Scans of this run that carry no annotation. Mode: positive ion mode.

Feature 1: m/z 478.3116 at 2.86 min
459.2800[100],
476.3066[51],
133.0852[46],
89.0590[43],
177.1114[25],
460.2833[24],
221.1376[7],
461.2870[5],
265.1640[4],
134.0883[4],
249.1175[4],
415.2539[3],
478.3125[3],
178.1149[3]

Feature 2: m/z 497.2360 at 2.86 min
495.2403[100],
497.2367[90],
363.1621[2],
407.1766[1],
393.2153[1],
425.4834[1]

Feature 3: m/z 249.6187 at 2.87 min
227.1036[100],
207.0540[51],
205.0916[40],
233.0684[35],
161.0633[30],
189.0429[23],
145.0162[22],
139.0483[17],
183.0742[17],
148.0574[13],
181.0411[12],
174.0720[12],
163.0295[8],
227.1350[6]

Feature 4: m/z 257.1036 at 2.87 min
257.1002[100],
147.0370[53],
205.0171[46],
204.0699[28],
249.0424[24],
178.9991[21],
138.0329[18],
183.0585[17],
235.0950[16],
182.0600[16],
174.0724[15],
117.0847[15],
160.0439[14],
206.0168[14]

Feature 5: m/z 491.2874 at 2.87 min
473.2594[100],
103.0378[52],
89.0585[30],
133.0839[30],
474.2615[23],
491.2878[23],
191.0914[16],
437.2350[15],
455.2452[12],
177.1114[9],
279.1431[9],
87.0426[8],
147.0625[8],
427.2529[7]

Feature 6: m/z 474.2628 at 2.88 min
459.2798[100],
133.0852[35],
89.0591[32],
177.1112[19],
460.2838[13],
221.1368[6],
103.0382[4],
265.1649[3],
415.2542[3],
371.2271[2],
87.0440[2],
131.0687[2],
309.1902[2],
175.0971[2]

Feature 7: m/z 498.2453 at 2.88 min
495.2416[100],
496.2442[45],
437.2375[9],
498.2388[7],
438.2425[3],
495.1709[2]

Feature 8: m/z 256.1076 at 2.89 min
256.1049[100],
168.0565[23],
196.0836[23],
160.0427[22],
183.0794[17],
182.0592[16],
115.0045[15],
247.0709[14],
227.1057[14],
89.0552[11],
225.0891[9],
234.0851[9],
100.9917[9],
113.0363[9]

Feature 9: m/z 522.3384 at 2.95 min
503.3059[100],
520.3328[89],
133.0852[49],
89.0591[43],
504.3091[23],
177.1116[21],
221.1376[7],
522.3379[5],
505.3116[5],
87.0434[4],
265.1640[4],
459.2799[3],
309.1893[3],
134.0885[3]

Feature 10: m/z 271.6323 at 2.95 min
249.1154[100],
207.0541[35],
161.0667[33],
227.1054[31],
251.0813[28],
163.0280[27],
233.0703[26],
145.0164[25],
189.0420[21],
205.0896[19],
183.0766[16],
225.0644[13],
218.1008[11],
240.1126[8]

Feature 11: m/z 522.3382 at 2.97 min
503.3053[100],
520.3322[90],
133.0852[44],
89.0589[41],
504.3086[23],
177.1114[22],
221.1366[7],
505.3138[5],
522.3372[5],
87.0429[4],
459.2810[3],
265.1638[3],
309.1914[3],
415.2534[3]

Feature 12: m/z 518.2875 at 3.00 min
503.3061[100],
133.0855[60],
89.0593[54],
177.1116[27],
103.0376[19],
504.3112[14],
191.0907[9],
221.1410[8],
134.0890[7],
459.2780[6],
309.1904[6],
235.1145[5],
283.1750[4],
87.0439[4]

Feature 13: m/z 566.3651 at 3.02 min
564.3588[100],
547.3326[64],
133.0851[28],
89.0591[23],
548.3354[16],
177.1113[13],
566.3655[7],
221.1375[5],
549.3376[3],
265.1636[3],
309.1909[2],
134.0895[2],
87.0439[2],
353.2152[2]

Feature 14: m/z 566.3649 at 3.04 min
564.3595[100],
547.3322[66],
133.0854[32],
89.0590[31],
548.3358[17],
177.1119[15],
566.3643[6],
221.1384[5],
549.3405[4],
87.0429[2],
134.0887[2],
265.1648[2],
131.0691[2],
309.1911[2]

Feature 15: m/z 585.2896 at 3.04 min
583.2941[100],
585.2885[54],
525.2920[6],
583.2118[2],
583.1405[1],
526.2870[1]

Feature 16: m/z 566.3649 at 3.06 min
564.3585[100],
547.3331[75],
133.0853[42],
89.0590[42],
548.3356[17],
177.1126[16],
566.3631[8],
221.1373[5],
87.0432[4],
549.3383[4],
265.1642[3],
134.0893[3],
131.0702[2],
178.1159[2]

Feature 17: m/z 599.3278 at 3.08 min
599.3237[100],
597.2715[99],
539.2667[10],
540.2808[9],
481.2654[6],
484.5561[5],
512.4185[4],
492.2690[4],
495.2357[4],
597.1698[4],
424.1502[3],
543.6543[3],
398.4507[3],
580.3488[3]

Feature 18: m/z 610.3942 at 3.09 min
608.3843[100],
591.3583[41],
89.0590[39],
133.0855[37],
592.3629[14],
177.1119[14],
610.3927[6],
87.0436[4],
134.0894[4],
593.3638[3],
221.1368[3],
309.1885[2],
547.3296[2],
90.0608[2]

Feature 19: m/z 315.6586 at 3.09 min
315.6579[100],
293.1431[21],
89.0591[17],
251.0797[15],
166.0905[15],
163.0282[14],
240.1165[13],
218.0978[11],
207.0505[11],
277.0924[8],
145.0151[8],
233.0719[8],
161.0644[7],
271.1324[6]

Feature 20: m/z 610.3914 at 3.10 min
608.3854[100],
591.3592[46],
133.0855[22],
89.0591[19],
592.3624[13],
177.1113[9],
610.3906[7],
221.1385[3],
593.3652[3],
87.0440[2],
265.1636[2],
309.1892[1],
175.0961[1],
131.0695[1]

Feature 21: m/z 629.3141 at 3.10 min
629.3157[100],
627.3203[60],
315.1587[2],
583.3091[1],
613.3290[1],
627.2128[1],
556.5807[1],
570.6040[1],
365.9316[1],
204.0231[1],
559.9688[1],
572.2608[1],
285.1094[1],
501.1995[1]

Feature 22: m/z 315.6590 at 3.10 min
315.6570[100],
293.1469[29],
233.0722[22],
207.0525[14],
277.0958[14],
89.0587[13],
189.0410[13],
218.0981[11],
251.0781[10],
271.1302[9],
144.0742[9],
196.0836[9],
166.0892[8],
174.0706[7]

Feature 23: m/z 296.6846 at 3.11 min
89.0591[100],
133.0856[80],
177.1134[31],
102.0668[25],
155.0994[25],
80.0538[18],
124.0807[15],
146.0925[11],
111.0756[8],
134.0896[5],
90.0625[5],
221.1353[5],
175.0939[4],
178.1129[4]

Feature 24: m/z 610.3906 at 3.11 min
608.3853[100],
591.3590[47],
133.0854[22],
89.0590[18],
592.3633[14],
177.1114[11],
610.3903[7],
221.1378[3],
593.3639[3],
87.0430[2],
265.1630[2],
309.1893[2],
131.0701[2],
134.0883[2]

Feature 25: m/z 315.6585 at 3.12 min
315.6576[100],
293.1444[25],
277.0990[22],
196.0835[19],
251.0782[18],
89.0588[17],
233.0664[15],
240.1141[15],
183.0763[10],
133.0841[10],
218.0959[9],
166.0873[8],
271.1333[8],
161.0661[8]

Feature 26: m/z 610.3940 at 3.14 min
608.3851[100],
591.3581[51],
89.0590[34],
133.0853[27],
592.3619[14],
177.1119[11],
610.3876[7],
593.3654[4],
221.1358[3],
309.1908[2],
134.0888[2],
87.0442[2],
131.0695[2],
547.3326[2]

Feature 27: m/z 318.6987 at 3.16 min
89.0590[100],
133.0850[76],
177.1117[31],
80.0545[22],
102.0668[22],
155.0995[19],
124.0817[17],
221.1387[6],
111.0702[6],
90.0629[5],
146.0931[5],
199.1263[4],
164.1019[3],
175.0959[3]

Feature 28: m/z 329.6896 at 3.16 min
89.0585[100],
133.0855[69],
144.0774[47],
166.0908[43],
177.1112[32],
188.0981[18],
210.1140[12],
221.1359[10],
87.0442[6],
167.0912[4],
107.0690[4],
135.1037[4],
232.1301[4],
222.1385[4]

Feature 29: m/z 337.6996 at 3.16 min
89.0587[100],
166.0894[45],
144.0782[45],
188.1039[42],
277.0958[41],
315.1557[40],
133.0848[39],
233.0675[28],
210.1161[26],
329.1853[23],
232.1321[22],
177.1101[20],
321.1205[19],
218.1028[16]

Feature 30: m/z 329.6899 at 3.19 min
89.0593[100],
133.0857[69],
166.0904[40],
144.0747[34],
177.1102[17],
221.1369[17],
188.1046[12],
232.1296[9],
90.0614[8],
153.0816[8],
210.1128[7],
175.0927[7],
81.0745[6],
149.0379[5]

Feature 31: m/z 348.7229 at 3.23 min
89.0588[100],
133.0852[84],
177.1118[53],
155.0977[22],
199.1257[22],
221.1383[14],
144.0767[13],
166.0891[12],
340.2120[11],
188.1044[10],
146.0943[8],
90.0621[7],
80.0532[7],
124.0796[7]

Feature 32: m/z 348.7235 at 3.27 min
133.0852[100],
89.0589[94],
177.1123[74],
146.0942[23],
87.0419[18],
155.0986[16],
124.0803[14],
188.1027[13],
221.1381[13],
134.0904[12],
80.0529[12],
109.0543[11],
175.0965[9],
232.1313[9]

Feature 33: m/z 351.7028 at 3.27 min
89.0577[100],
166.0913[49],
133.0844[34],
144.0744[33],
188.1015[33],
177.1118[28],
222.1443[25],
305.1602[24],
199.1263[17],
341.2115[15],
131.0725[15],
174.0719[15],
109.0998[14],
210.1140[14]

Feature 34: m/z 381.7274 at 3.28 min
89.0591[100],
373.2155[59],
133.0856[55],
144.0773[46],
188.1027[44],
166.0880[41],
177.1126[39],
210.1188[25],
232.1292[19],
254.1428[15],
362.7281[14],
373.7168[13],
221.1397[13],
233.0724[10]

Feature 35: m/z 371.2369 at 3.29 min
89.0588[100],
133.0855[77],
177.1125[51],
199.1268[23],
155.0992[20],
221.1402[16],
124.0802[16],
166.0906[14],
188.1028[13],
144.0772[11],
362.2235[11],
102.0670[10],
80.0547[8],
146.0931[8]

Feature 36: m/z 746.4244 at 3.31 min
746.4221[100],
742.4711[3],
89.0579[2],
743.5011[2],
103.0401[2],
371.0228[1],
622.0293[1],
743.3753[1]

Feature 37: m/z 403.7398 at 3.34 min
89.0590[100],
133.0851[87],
395.2271[68],
188.1037[68],
177.1104[57],
166.0893[46],
144.0770[41],
232.1291[36],
210.1161[35],
384.2367[31],
221.1383[28],
395.7273[22],
199.1251[15],
254.1448[15]

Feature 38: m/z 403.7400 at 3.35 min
89.0585[100],
133.0852[93],
166.0906[58],
395.2278[55],
177.1111[46],
188.1037[41],
144.0755[32],
210.1158[31],
232.1291[26],
384.2368[25],
221.1378[21],
395.7287[20],
254.1423[14],
384.7360[11]

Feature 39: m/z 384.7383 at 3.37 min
133.0851[100],
89.0592[77],
177.1136[48],
155.0998[42],
102.0659[29],
199.1239[20],
146.0939[17],
221.1375[14],
124.0790[14],
80.0537[7],
265.1667[6],
173.0785[5],
111.0743[5],
142.0943[5]

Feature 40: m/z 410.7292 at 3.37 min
103.0370[100],
89.0577[84],
133.0838[73],
166.0916[51],
402.2124[48],
188.1047[47],
177.1150[42],
147.0590[30],
155.0995[30],
203.0788[29],
173.0820[27],
103.0748[25],
217.1058[25],
210.1179[24]

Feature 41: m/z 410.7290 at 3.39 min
89.0583[100],
133.0879[87],
188.1057[57],
87.0420[53],
166.0943[49],
195.1009[37],
409.1097[36],
283.1325[30],
210.1127[29],
217.0984[28],
131.0738[26],
215.1382[23],
313.1325[23],
103.0356[22]

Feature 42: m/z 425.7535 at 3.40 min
89.0590[100],
133.0851[70],
417.2406[61],
188.1030[54],
166.0905[46],
144.0763[39],
210.1163[38],
177.1108[34],
232.1281[32],
221.1396[26],
417.7414[25],
406.2491[20],
254.1429[16],
414.7667[12]

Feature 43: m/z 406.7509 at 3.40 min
133.0855[100],
89.0584[96],
177.1127[52],
155.0992[34],
124.0806[21],
102.0676[19],
221.1386[14],
146.0932[10],
80.0547[7],
199.1247[7],
134.0898[6],
131.0712[5],
90.0613[5],
87.0405[5]

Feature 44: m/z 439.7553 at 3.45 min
133.0844[100],
89.0586[91],
144.0763[46],
166.0904[46],
177.1118[43],
188.1018[39],
210.1172[24],
221.1381[19],
178.1140[16],
87.0424[11],
155.0961[10],
80.0531[9],
232.1310[9],
437.2387[8]

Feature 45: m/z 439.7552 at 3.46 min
133.0852[100],
89.0595[97],
166.0877[40],
210.1165[33],
177.1109[28],
188.1043[27],
199.1272[21],
144.0769[20],
221.1342[18],
232.1325[16],
437.2496[13],
134.0874[12],
254.1517[10],
90.0609[8]

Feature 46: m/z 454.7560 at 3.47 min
89.0586[100],
133.0835[45],
103.0373[40],
446.2379[32],
239.1215[30],
446.7495[29],
147.0655[25],
217.1023[21],
166.0882[15],
144.0769[14],
284.1454[13],
210.1158[12],
221.1358[12],
188.1004[12]

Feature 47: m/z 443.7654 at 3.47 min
89.0581[100],
133.0827[57],
103.0367[49],
177.1121[30],
217.1062[28],
221.1381[28],
87.0415[20],
131.0677[20],
243.1519[20],
147.0629[19],
323.1648[17],
439.2579[15],
441.7382[15],
166.0900[15]

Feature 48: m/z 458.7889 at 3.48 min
133.0848[100],
89.0588[85],
177.1122[47],
457.2337[37],
221.1407[34],
199.1252[26],
144.0776[23],
155.0983[19],
243.1519[18],
166.0887[18],
210.1178[18],
188.1026[17],
265.1694[10],
134.0883[10]

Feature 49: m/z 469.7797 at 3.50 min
133.0860[100],
89.0584[80],
461.2672[73],
210.1170[43],
177.1094[31],
188.1022[29],
462.2671[26],
450.2786[23],
221.1347[22],
144.0763[19],
458.7911[18],
199.1245[17],
103.0374[17],
254.1444[15]

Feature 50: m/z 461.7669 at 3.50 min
89.0593[100],
133.0851[71],
177.1101[27],
144.0766[25],
221.1358[17],
232.1328[15],
210.1152[14],
166.0910[13],
155.0977[12],
265.1626[10],
87.0421[10],
199.1265[10],
90.0621[8],
175.1041[8]

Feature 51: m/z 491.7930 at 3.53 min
89.0584[100],
133.0840[84],
177.1115[69],
483.2776[67],
188.1044[48],
276.1579[32],
210.1163[31],
166.0894[30],
483.7776[26],
144.0761[26],
480.8031[24],
491.7898[23],
254.1440[21],
221.1401[17]

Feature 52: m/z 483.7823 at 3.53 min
89.0591[100],
133.0858[86],
177.1121[49],
166.0905[34],
144.0781[22],
221.1375[22],
210.1173[21],
199.1246[19],
188.1037[14],
80.0548[11],
243.1512[10],
481.2692[10],
232.1300[10],
102.0668[10]

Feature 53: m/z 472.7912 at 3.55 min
133.0857[100],
89.0584[88],
177.1126[46],
124.0799[25],
199.1256[21],
221.1375[19],
243.1501[19],
155.1014[18],
111.0716[16],
87.0433[15],
102.0666[13],
80.0526[12],
265.1644[10],
146.0922[7]

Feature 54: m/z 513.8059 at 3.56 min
89.0589[100],
505.2925[100],
133.0852[96],
505.7981[66],
513.8051[50],
232.1297[42],
177.1106[35],
221.1391[29],
503.3161[24],
166.0880[24],
254.1443[21],
188.1034[19],
210.1130[19],
502.8108[18]

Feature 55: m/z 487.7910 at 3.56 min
89.0582[100],
103.0395[37],
133.0875[34],
221.1375[27],
144.0766[14],
232.1356[14],
191.0946[12],
486.2361[11],
480.8027[11],
205.0664[10],
155.0987[10],
177.1118[10],
151.0686[9],
87.0455[9]

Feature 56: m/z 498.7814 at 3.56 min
89.0585[100],
133.0863[85],
177.1094[66],
490.2692[34],
217.1050[31],
199.1212[27],
488.2921[24],
221.1390[22],
131.0680[20],
232.1244[19],
261.1316[17],
490.7619[16],
134.0859[15],
102.0674[15]

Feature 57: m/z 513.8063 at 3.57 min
133.0857[100],
89.0587[87],
505.2921[66],
505.7965[63],
177.1129[57],
513.8068[56],
166.0899[32],
221.1380[30],
232.1289[28],
144.0773[27],
188.1016[26],
503.3206[22],
506.2925[21],
210.1166[20]

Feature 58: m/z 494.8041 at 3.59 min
133.0851[100],
89.0589[84],
177.1117[47],
155.1001[29],
221.1402[21],
199.1277[11],
87.0412[11],
124.0806[10],
102.0646[9],
265.1604[9],
134.0899[7],
298.1718[5],
134.0551[5],
147.0710[5]

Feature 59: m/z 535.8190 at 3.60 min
527.3067[100],
133.0844[94],
89.0599[90],
535.8212[75],
527.8065[70],
188.1032[48],
524.8276[43],
177.1123[40],
232.1304[40],
254.1420[36],
276.1559[34],
166.0903[29],
525.3277[26],
298.1683[24]

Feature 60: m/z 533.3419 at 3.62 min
89.0585[100],
133.0847[83],
177.1124[68],
527.3038[43],
527.8055[33],
166.0889[28],
524.8250[26],
175.0942[25],
232.1233[18],
533.3369[18],
254.1416[17],
188.1069[16],
134.0856[16],
144.0786[14]

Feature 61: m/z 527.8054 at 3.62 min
89.0583[100],
133.0863[81],
177.1122[49],
188.1033[25],
210.1174[24],
221.1379[20],
131.0690[20],
166.0892[18],
175.0959[18],
103.0401[17],
527.7976[14],
276.1525[12],
254.1420[11],
265.1670[11]

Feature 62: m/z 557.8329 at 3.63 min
133.0853[100],
89.0589[94],
177.1124[70],
549.3224[68],
557.8333[67],
546.8408[41],
254.1416[38],
144.0788[27],
549.8260[26],
265.1603[23],
232.1315[21],
550.3167[21],
221.1406[20],
547.3499[19]

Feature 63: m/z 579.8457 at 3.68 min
579.8474[100],
133.0849[84],
571.3340[71],
89.0591[65],
177.1124[47],
571.8306[45],
166.0905[34],
568.8609[33],
569.3550[24],
572.3320[23],
232.1294[22],
144.0764[22],
254.1424[21],
188.1033[20]

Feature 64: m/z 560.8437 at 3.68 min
133.0850[100],
89.0585[80],
177.1122[71],
221.1403[24],
199.1241[23],
155.0996[23],
243.1508[16],
146.0944[13],
87.0431[13],
265.1656[11],
80.0536[10],
102.0669[10],
117.0895[9],
124.0798[8]

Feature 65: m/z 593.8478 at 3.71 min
89.0584[100],
133.0852[90],
177.1119[57],
221.1392[29],
188.1032[28],
232.1303[27],
210.1181[17],
80.0550[15],
243.1531[14],
166.0912[14],
591.3670[12],
590.8677[12],
87.0422[12],
144.0775[9]

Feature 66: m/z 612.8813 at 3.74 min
133.0851[100],
89.0585[94],
611.3252[56],
177.1119[48],
221.1371[28],
210.1164[20],
243.1508[20],
612.8845[17],
199.1209[14],
254.1365[14],
232.1308[12],
188.1009[11],
295.6925[11],
604.8714[11]

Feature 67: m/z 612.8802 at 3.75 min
133.0855[100],
177.1109[91],
89.0583[50],
612.8752[32],
611.3265[30],
221.1404[30],
243.1486[24],
90.0618[20],
265.1604[17],
87.0443[17],
199.1298[17],
188.1046[14],
604.3674[14],
274.1741[12]

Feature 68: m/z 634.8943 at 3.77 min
89.0588[100],
133.0856[90],
633.3361[40],
177.1117[39],
221.1384[29],
166.0890[25],
243.1484[21],
175.0975[19],
631.3624[17],
634.8912[16],
199.1257[14],
210.1152[13],
295.6961[13],
232.1319[12]

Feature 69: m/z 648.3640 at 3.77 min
648.3621[100],
645.8812[60],
646.3852[31],
133.0844[24],
637.3751[23],
89.0602[14],
637.8787[12],
177.1082[10],
144.0784[8],
232.1263[7],
210.1132[6],
276.1565[6],
221.1399[5],
645.3608[5]

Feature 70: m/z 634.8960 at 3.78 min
133.0853[100],
89.0591[91],
177.1124[32],
221.1368[31],
633.3328[30],
155.0997[23],
265.1659[19],
243.1542[15],
634.8907[15],
232.1268[14],
87.0422[12],
124.0838[12],
254.1408[12],
631.3618[10]

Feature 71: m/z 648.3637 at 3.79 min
648.3681[100],
133.0851[95],
89.0583[80],
645.8834[71],
177.1106[70],
646.3845[60],
221.1395[43],
637.3615[32],
144.0755[22],
103.0367[21],
210.1171[18],
124.0809[17],
637.8810[15],
175.0970[14]

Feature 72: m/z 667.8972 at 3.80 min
667.9016[100],
133.0856[68],
89.0593[66],
665.9222[34],
177.1133[32],
656.9166[31],
665.4182[28],
659.8873[20],
657.4041[19],
659.3892[18],
648.3882[14],
87.0422[13],
166.0918[12],
221.1403[10]

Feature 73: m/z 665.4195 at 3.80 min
665.4149[100],
133.0831[77],
177.1132[59],
656.9200[57],
659.3806[55],
657.4153[50],
89.0570[47],
659.8926[38],
87.0428[33],
134.0869[20],
317.7039[20],
657.8917[20],
469.1269[18],
663.3350[17]

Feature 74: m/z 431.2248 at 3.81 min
431.2253[100],
133.0856[20],
177.1127[15],
89.0588[15],
102.0667[11],
146.0930[6],
80.0539[6],
155.0980[6],
124.0819[6],
199.1278[3],
164.1091[2],
131.0721[2],
168.1053[2],
199.1023[2]

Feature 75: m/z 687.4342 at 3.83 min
133.0848[100],
687.4308[73],
678.9182[60],
177.1124[59],
89.0585[40],
681.3973[36],
681.8956[20],
188.1045[19],
166.0889[13],
325.1059[13],
679.4133[13],
449.8049[13],
684.8565[13],
677.9341[12]

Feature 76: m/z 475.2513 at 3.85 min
475.2505[100],
89.0593[13],
133.0848[9],
177.1126[7],
102.0674[7],
188.1029[6],
232.1274[5],
144.0767[3],
166.0915[3],
210.1186[3],
221.1377[3],
124.0813[2],
199.1214[2],
80.0550[2]

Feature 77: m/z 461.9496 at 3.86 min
133.0845[100],
89.0579[71],
102.0669[40],
177.1109[40],
155.1003[29],
124.0808[22],
146.0941[19],
80.0546[14],
221.1383[11],
199.1258[11],
239.1503[9],
90.0616[8],
103.0386[8],
168.1066[7]

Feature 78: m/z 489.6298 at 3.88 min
133.0851[100],
89.0582[92],
177.1124[49],
221.1386[44],
144.0771[31],
166.0902[25],
232.1317[24],
80.0536[24],
199.1221[23],
188.1025[14],
155.0961[14],
102.0648[13],
90.0638[13],
210.1189[11]

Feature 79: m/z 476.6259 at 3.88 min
133.0855[100],
89.0590[80],
177.1109[55],
155.0989[42],
124.0811[41],
80.0541[36],
221.1426[31],
102.0665[28],
199.1245[20],
166.0897[15],
146.0973[12],
87.0424[11],
131.0690[11],
168.1108[11]

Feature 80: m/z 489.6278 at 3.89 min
89.0593[100],
133.0848[100],
177.1120[57],
80.0548[45],
124.0792[41],
155.0975[36],
221.1382[25],
166.0897[21],
210.1144[19],
188.1021[19],
199.1296[15],
243.1488[13],
319.1370[13],
265.1635[12]

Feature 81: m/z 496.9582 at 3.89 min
133.0844[100],
177.1129[84],
215.1287[74],
89.0592[71],
199.1269[34],
155.0983[31],
124.0802[28],
221.1376[27],
188.1013[26],
232.1322[25],
210.1169[23],
144.0772[21],
479.2848[20],
146.0942[18]

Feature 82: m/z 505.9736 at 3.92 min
133.0856[100],
177.1113[96],
89.0583[90],
124.0796[46],
102.0671[33],
155.0995[32],
221.1389[25],
87.0421[24],
146.0929[23],
80.0533[22],
199.1283[16],
166.0897[15],
168.1072[13],
243.1504[13]

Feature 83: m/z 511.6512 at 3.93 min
215.1271[100],
133.0853[95],
89.0581[59],
177.1120[45],
144.0774[27],
124.0804[24],
199.1262[17],
241.1393[16],
303.1804[15],
155.1020[14],
168.1034[14],
146.0978[13],
479.2891[13],
497.3007[12]

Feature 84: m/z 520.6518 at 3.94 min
133.0855[100],
89.0587[81],
177.1115[51],
146.0952[28],
155.0987[25],
221.1370[20],
80.0544[17],
124.0797[17],
87.0420[14],
102.0674[13],
199.1264[12],
243.1486[8],
178.1114[6],
134.0918[6]

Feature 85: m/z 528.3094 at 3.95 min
133.0853[100],
89.0590[70],
177.1127[67],
155.0994[36],
215.1261[34],
144.0784[33],
221.1355[25],
243.1514[23],
102.0692[19],
528.3086[18],
166.0920[18],
146.0921[14],
124.0798[13],
265.1674[13]

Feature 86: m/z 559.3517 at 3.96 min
215.1269[100],
541.3176[22],
523.3118[15],
559.3555[13],
133.0844[10],
303.1771[9],
216.1304[8],
542.3242[7],
557.3048[7],
524.3154[7],
89.0575[6],
557.6359[5],
259.1549[5],
260.1570[4]

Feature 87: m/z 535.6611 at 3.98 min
133.0858[100],
89.0588[77],
177.1119[76],
124.0811[40],
155.1001[38],
102.0669[24],
533.2635[22],
199.1240[21],
221.1405[21],
80.0553[17],
87.0421[15],
134.0894[13],
243.1529[10],
265.1628[10]

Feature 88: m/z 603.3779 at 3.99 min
215.1273[100],
603.3779[20],
585.3499[15],
259.1541[13],
567.3380[11],
303.1803[11],
133.0851[9],
216.1291[9],
568.3450[5],
89.0593[5],
586.3469[5],
347.2027[5],
391.2352[5],
177.1118[4]

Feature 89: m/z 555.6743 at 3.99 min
133.0868[100],
89.0585[91],
215.1300[83],
177.1120[75],
221.1371[55],
117.0904[41],
232.1286[38],
199.1236[36],
155.0978[33],
188.1013[28],
102.0664[26],
166.0906[26],
146.0941[24],
144.0771[23]

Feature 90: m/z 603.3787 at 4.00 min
215.1269[100],
603.3757[20],
259.1543[16],
303.1771[16],
585.3468[15],
216.1311[15],
567.3351[14],
89.0596[8],
197.1169[7],
133.0840[6],
347.2071[5],
586.3492[5],
568.3407[5],
125.0972[4]

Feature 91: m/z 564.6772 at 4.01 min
133.0862[100],
89.0584[99],
177.1120[53],
199.1262[28],
155.0997[27],
102.0666[20],
146.0949[20],
87.0421[19],
124.0799[17],
221.1384[16],
243.1548[11],
265.1661[11],
210.1159[11],
175.0950[10]

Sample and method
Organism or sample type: Homo sapiens
Mass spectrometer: maXis impact HD
Study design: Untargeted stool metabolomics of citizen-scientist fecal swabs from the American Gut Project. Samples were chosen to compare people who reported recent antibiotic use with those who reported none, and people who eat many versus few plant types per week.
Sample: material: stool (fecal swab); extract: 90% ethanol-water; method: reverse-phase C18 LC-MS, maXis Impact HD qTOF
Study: American Gut Phase 1 - Metabolomics
MassIVE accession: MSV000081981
